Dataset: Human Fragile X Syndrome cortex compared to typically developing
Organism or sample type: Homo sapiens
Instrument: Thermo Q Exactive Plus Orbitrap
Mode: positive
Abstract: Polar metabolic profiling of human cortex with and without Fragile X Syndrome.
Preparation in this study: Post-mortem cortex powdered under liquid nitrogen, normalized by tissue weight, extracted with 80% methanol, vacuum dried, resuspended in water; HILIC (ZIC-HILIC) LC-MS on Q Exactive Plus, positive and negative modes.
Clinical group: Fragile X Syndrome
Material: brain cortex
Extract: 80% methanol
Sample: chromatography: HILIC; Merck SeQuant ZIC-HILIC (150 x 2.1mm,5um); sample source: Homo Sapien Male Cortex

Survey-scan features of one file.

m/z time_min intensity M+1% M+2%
376.223 1.97 8.6e4 - -
121.065 1.97 7.2e4 - -
186.149 1.97 6.9e4 - -
223.154 1.99 5.2e5 - -
190.090 1.99 5.0e5 - -
388.254 1.99 3.9e5 - -
560.206 1.99 2.7e5 - -
530.159 1.99 1.7e5 - -
297.191 1.99 1.5e5 - -
314.217 1.99 1.4e5 - -
216.105 1.99 1.3e5 - -
124.112 1.99 1.3e5 - -
488.148 1.99 1.1e5 - -
243.207 1.99 9.2e4 - -
138.128 1.99 9.1e4 - -
360.194 1.99 8.6e4 - -
371.228 1.99 6.9e4 - -
253.165 2.02 4.6e5 - -
576.571 2.02 3.8e5 - -
436.196 2.02 3.4e5 - -
327.201 2.02 3.3e5 - -
342.239 2.02 3.2e5 - -
187.144 2.02 2.6e5 - -
289.158 2.02 2.5e5 - -
558.561 2.02 2.2e5 - -
594.582 2.02 2.1e5 - -
287.142 2.02 1.7e5 - -
197.117 2.02 1.4e5 - -
256.082 2.02 1.3e5 - -
582.259 2.02 1.2e5 - -
149.133 2.02 1.1e5 - -
526.258 2.02 1.0e5 - -
152.107 2.02 1.0e5 - -
363.216 2.02 8.6e4 - -
490.286 2.04 5.4e5 - -
271.165 2.04 4.2e5 - -
216.159 2.04 4.1e5 - -
230.175 2.04 3.8e5 - -
121.029 2.04 3.7e5 - -
177.112 2.04 3.6e5 - -
